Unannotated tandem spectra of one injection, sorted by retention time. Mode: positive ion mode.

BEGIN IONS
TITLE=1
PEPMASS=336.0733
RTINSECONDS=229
182.003 100
136.017 76
164.987 41
122.992 20
155.072 10
118.997 10
91.019 8
181.964 7
95.043 6
334.000 5
183.013 4
143.989 4
312.957 4
END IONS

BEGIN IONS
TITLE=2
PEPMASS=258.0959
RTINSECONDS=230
132.045 100
86.059 81
127.057 16
133.048 12
87.063 5
END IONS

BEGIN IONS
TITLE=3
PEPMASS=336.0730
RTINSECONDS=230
136.018 100
182.001 86
164.986 30
122.991 17
244.023 12
110.024 11
270.961 11
155.078 9
91.014 9
110.057 9
146.977 8
86.059 8
118.998 7
179.077 7
270.841 7
118.009 6
244.055 6
144.991 6
159.018 6
165.983 6
236.019 6
296.007 6
117.011 6
137.019 6
96.051 6
181.019 6
329.987 6
120.034 5
243.978 5
293.843 5
93.029 5
97.018 5
181.971 5
332.033 5
334.028 5
81.033 5
END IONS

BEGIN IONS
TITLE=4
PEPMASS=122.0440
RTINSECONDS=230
105.024 100
122.044 24
79.022 10
106.029 4
END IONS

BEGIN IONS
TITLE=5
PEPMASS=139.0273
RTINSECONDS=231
139.026 100
121.021 57
109.028 27
125.993 11
126.919 10
120.978 9
111.042 6
113.913 6
END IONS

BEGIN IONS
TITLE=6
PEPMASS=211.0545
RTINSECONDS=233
211.054 100
86.059 11
183.073 6
138.069 4
114.039 3
98.019 3
114.007 2
166.052 2
168.887 2
187.921 2
149.978 2
184.078 2
113.944 1
127.035 1
135.059 1
151.916 1
183.053 1
184.981 1
194.036 1
81.992 1
100.948 1
165.060 1
188.905 1
182.002 1
147.928 1
143.938 1
193.039 1
195.032 1
156.086 1
END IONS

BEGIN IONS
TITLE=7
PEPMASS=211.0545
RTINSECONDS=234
211.053 100
183.071 15
86.061 10
98.019 9
114.042 7
154.010 5
109.948 4
150.000 4
166.054 3
85.064 3
138.068 3
155.045 3
163.957 3
184.072 2
172.011 2
175.996 2
176.900 2
182.013 2
138.043 2
193.075 2
136.062 1
187.999 1
END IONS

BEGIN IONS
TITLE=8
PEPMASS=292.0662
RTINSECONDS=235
120.029 100
166.017 45
286.990 17
290.147 15
121.026 9
103.017 9
179.149 9
257.038 8
167.015 7
118.005 7
244.168 7
127.056 6
225.073 6
201.900 5
289.355 5
147.055 5
151.048 5
194.053 5
244.787 5
277.017 5
158.922 4
218.919 4
END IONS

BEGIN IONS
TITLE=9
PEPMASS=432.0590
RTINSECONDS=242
119.034 100
135.025 38
120.039 15
415.041 12
281.020 12
128.999 9
416.052 5
232.976 5
83.015 5
END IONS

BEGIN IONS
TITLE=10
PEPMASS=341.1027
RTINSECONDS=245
133.005 100
311.044 23
271.983 21
133.069 21
324.089 21
288.981 19
114.027 18
174.953 17
121.057 17
252.819 17
87.024 16
116.020 16
320.964 16
82.980 15
229.011 14
122.016 14
216.922 14
270.981 14
254.074 13
293.066 13
88.003 13
167.976 13
179.947 13
191.099 13
197.977 13
217.043 13
115.950 12
128.055 12
131.000 12
241.021 12
284.987 12
81.036 11
296.103 11
305.986 11
333.951 11
132.970 10
END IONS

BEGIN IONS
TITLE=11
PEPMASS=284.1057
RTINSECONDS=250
132.047 100
86.053 24
135.067 20
135.044 14
110.027 13
136.063 13
199.980 12
252.734 11
89.925 10
231.962 10
133.051 9
153.066 9
176.976 8
94.034 8
81.038 8
138.948 8
200.988 8
204.009 8
240.002 8
258.736 8
131.856 7
133.956 7
153.030 7
239.122 7
205.068 7
259.975 7
281.947 7
166.025 7
91.017 6
124.989 6
183.948 6
242.970 4
243.014 4
END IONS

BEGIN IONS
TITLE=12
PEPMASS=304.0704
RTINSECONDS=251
149.997 100
151.000 19
85.067 19
104.011 16
256.093 14
304.075 12
155.086 12
81.037 10
210.094 7
254.761 6
170.952 6
180.096 6
271.854 6
151.985 6
132.979 5
209.018 5
256.012 5
261.024 5
211.057 5
106.006 5
245.015 5
216.993 4
190.054 4
236.929 4
278.885 4
END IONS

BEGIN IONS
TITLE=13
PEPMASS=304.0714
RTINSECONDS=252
149.998 100
104.010 53
256.088 43
95.048 24
132.972 19
149.977 18
302.184 14
229.060 12
133.985 10
151.002 10
81.037 9
151.991 8
83.067 8
116.014 8
143.031 8
155.081 8
255.933 7
177.975 7
84.044 6
117.944 6
216.981 6
277.033 6
284.993 6
291.934 6
245.033 6
262.863 6
280.822 5
227.897 5
250.008 5
284.088 5
292.959 5
296.891 5
192.892 5
268.330 5
269.931 5
228.074 5
END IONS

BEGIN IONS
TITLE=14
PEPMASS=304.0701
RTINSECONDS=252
149.998 100
104.008 66
256.089 17
132.974 11
155.078 10
112.944 8
260.100 8
294.854 8
302.177 8
151.001 7
270.892 7
277.039 7
187.034 7
156.087 6
224.953 6
105.012 6
160.861 6
275.042 6
107.927 6
85.067 5
254.949 5
137.023 5
171.040 5
289.993 5
301.996 5
304.069 4
210.096 4
300.041 4
END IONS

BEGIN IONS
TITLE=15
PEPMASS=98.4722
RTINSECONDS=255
95.970 100
86.970 48
87.988 28
92.072 13
END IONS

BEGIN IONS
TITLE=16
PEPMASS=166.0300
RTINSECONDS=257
124.038 100
166.028 72
84.927 45
161.943 24
143.939 22
123.042 12
152.924 11
98.058 9
120.138 9
125.023 8
122.034 8
161.978 8
84.009 7
149.044 6
148.026 5
134.028 5
END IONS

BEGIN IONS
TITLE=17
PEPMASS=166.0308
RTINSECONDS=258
124.035 100
166.031 93
125.022 32
84.924 19
149.972 15
85.002 15
130.989 15
139.063 13
151.918 12
143.940 11
147.031 11
97.040 11
107.042 11
133.020 10
134.032 9
135.041 9
120.031 8
END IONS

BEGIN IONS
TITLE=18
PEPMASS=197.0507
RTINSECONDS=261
197.050 100
98.020 15
169.067 9
154.014 8
91.016 5
151.927 5
168.983 4
149.048 4
151.099 4
129.033 4
181.981 4
194.004 4
164.029 4
164.971 4
154.878 3
89.004 3
100.035 3
111.001 3
141.082 3
117.887 3
185.955 3
181.024 3
99.857 3
143.050 3
174.071 3
127.010 2
85.030 2
173.009 2
173.066 2
168.096 2
155.926 2
END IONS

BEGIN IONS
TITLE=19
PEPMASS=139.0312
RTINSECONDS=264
139.031 100
121.015 18
119.994 10
109.031 9
112.046 8
122.021 7
108.993 5
94.027 5
95.007 4
115.962 3
81.934 2
END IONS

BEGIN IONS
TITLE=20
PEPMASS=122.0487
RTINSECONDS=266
105.029 100
122.050 15
106.033 12
END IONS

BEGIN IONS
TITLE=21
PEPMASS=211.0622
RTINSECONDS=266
211.062 100
86.062 22
98.020 7
154.019 5
183.082 5
175.073 2
99.024 2
156.093 2
174.967 2
110.020 2
143.942 2
141.057 2
153.997 2
161.985 2
184.081 2
169.921 2
127.022 2
155.079 2
140.026 2
153.968 1
161.031 1
98.938 1
84.926 1
165.100 1
99.915 1
166.035 1
114.038 1
124.036 1
END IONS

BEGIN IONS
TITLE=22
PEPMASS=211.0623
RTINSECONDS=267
211.061 100
86.062 17
138.072 8
154.016 7
87.067 5
139.083 5
143.931 2
150.880 2
98.022 2
186.976 2
150.995 2
156.954 2
183.074 2
185.934 2
105.029 2
204.966 2
172.881 2
193.020 2
138.027 2
155.079 2
166.033 2
185.091 2
114.043 2
193.067 2
119.013 1
140.084 1
188.880 1
149.982 1
109.030 1
147.934 1
181.983 1
81.001 1
165.965 1
168.047 1
169.989 1
167.085 1
END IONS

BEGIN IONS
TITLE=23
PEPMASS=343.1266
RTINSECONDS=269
133.008 100
326.107 48
211.122 23
88.005 23
87.022 22
327.113 19
115.990 11
95.048 10
212.125 8
343.128 7
134.010 6
111.073 4
215.053 4
326.062 4
END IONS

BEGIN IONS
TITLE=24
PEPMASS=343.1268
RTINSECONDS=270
133.009 100
326.107 62
211.124 41
87.022 28
88.005 15
95.048 11
228.145 11
115.990 9
327.112 8
81.038 4
END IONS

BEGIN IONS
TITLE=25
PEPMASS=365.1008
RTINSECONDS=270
365.100 100
164.987 24
154.982 19
182.013 18
307.796 13
320.966 13
348.081 12
278.757 10
148.968 10
183.103 10
97.954 9
241.764 9
329.091 9
122.995 8
319.121 8
171.015 8
137.961 8
204.930 7
245.029 7
340.904 7
136.019 7
166.986 7
170.949 7
334.791 7
120.033 6
222.999 6
347.100 6
317.976 6
319.727 6
302.906 5
183.015 4
294.045 4
316.961 4
337.092 4
344.079 4
292.887 4
END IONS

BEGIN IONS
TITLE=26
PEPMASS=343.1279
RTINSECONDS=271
133.009 100
326.104 60
88.006 26
87.023 26
211.124 23
115.992 14
228.143 14
134.013 10
327.112 8
343.126 7
109.059 7
123.075 6
251.052 6
81.039 6
97.986 5
212.130 5
224.880 4
95.050 4
326.148 4
329.109 4
END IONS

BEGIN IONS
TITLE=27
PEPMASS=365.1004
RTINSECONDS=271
365.099 100
136.025 23
276.129 10
320.856 10
303.007 9
348.084 9
348.872 9
154.980 8
132.054 8
179.997 8
297.006 8
155.031 8
171.089 8
299.921 8
320.968 8
190.928 7
304.018 7
318.775 7
105.026 6
344.964 6
181.916 6
316.942 6
321.112 6
339.893 5
182.010 4
217.042 3
300.929 3
300.989 3
END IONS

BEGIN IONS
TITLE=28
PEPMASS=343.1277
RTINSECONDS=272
133.009 100
326.106 59
211.125 39
87.021 36
88.006 23
327.108 14
115.990 11
251.059 11
134.011 10
151.088 9
274.050 8
340.904 8
229.147 8
169.034 8
322.946 6
97.063 6
172.932 6
181.001 6
228.150 6
318.674 6
83.058 5
111.073 5
210.125 5
272.943 5
132.982 5
133.962 5
207.934 5
123.068 5
127.100 5
128.106 5
196.872 5
230.830 5
293.930 5
319.079 5
109.058 5
339.923 5
END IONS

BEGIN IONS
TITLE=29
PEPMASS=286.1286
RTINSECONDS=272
132.052 100
86.063 88
155.078 20
133.053 8
249.871 8
229.077 8
116.928 7
95.040 7
116.022 7
87.063 7
99.078 7
264.926 6
85.069 6
211.065 6
252.149 6
246.991 5
212.970 5
263.911 5
121.034 5
175.022 5
186.945 5
240.142 5
95.014 4
236.932 4
140.013 4
114.089 4
205.887 4
END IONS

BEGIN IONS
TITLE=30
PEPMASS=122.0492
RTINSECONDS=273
105.030 100
122.049 23
106.033 6
END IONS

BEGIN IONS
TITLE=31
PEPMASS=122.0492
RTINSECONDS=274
105.029 100
122.051 20
106.033 11
79.025 5
END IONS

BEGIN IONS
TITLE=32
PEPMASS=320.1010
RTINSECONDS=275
166.023 100
120.035 61
167.026 14
155.082 7
316.980 5
END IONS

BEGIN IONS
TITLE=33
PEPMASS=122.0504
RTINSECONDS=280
105.031 100
122.051 26
END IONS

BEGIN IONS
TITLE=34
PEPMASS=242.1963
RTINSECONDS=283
242.196 100
120.034 19
186.926 19
84.928 16
86.059 15
179.945 15
183.108 12
229.019 12
130.999 12
181.007 11
226.097 11
137.080 10
183.047 10
225.028 10
91.931 10
143.926 10
133.927 9
197.094 8
200.799 8
202.029 8
220.926 7
91.019 7
132.881 7
211.064 6
END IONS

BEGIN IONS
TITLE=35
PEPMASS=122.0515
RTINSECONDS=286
105.032 100
122.051 24
106.035 7
END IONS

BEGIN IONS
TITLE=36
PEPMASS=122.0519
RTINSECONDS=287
105.032 100
122.051 24
106.034 6
79.025 6
END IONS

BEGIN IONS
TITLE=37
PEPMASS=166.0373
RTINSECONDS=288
124.041 100
166.041 60
84.929 23
144.007 18
143.019 18
125.022 15
123.031 14
120.039 14
150.933 14
97.038 13
142.979 12
125.041 11
162.990 11
147.037 10
83.030 10
139.094 10
120.935 9
126.950 8
123.983 7
122.997 7
124.012 6
END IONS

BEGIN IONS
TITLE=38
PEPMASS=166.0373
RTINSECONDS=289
166.036 100
124.042 66
84.928 17
161.951 16
120.938 16
124.021 15
107.027 14
122.063 11
125.941 8
143.943 8
149.036 8
83.029 7
93.021 7
106.024 7
125.022 7
123.045 7
135.029 7
120.039 6
126.026 6
END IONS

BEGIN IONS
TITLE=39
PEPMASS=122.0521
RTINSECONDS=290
105.031 100
122.053 16
106.030 15
103.017 4
END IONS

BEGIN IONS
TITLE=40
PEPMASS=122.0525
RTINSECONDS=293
105.032 100
122.052 19
106.032 5
END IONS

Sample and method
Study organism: Escherichia coli
Instrument: maXis 4G
Study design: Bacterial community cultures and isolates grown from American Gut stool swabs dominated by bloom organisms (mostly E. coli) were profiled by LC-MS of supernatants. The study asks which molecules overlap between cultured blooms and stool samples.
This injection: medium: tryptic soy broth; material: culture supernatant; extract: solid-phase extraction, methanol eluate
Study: AMG Bloom Attack
Tags: bacteria, cultures, bloom
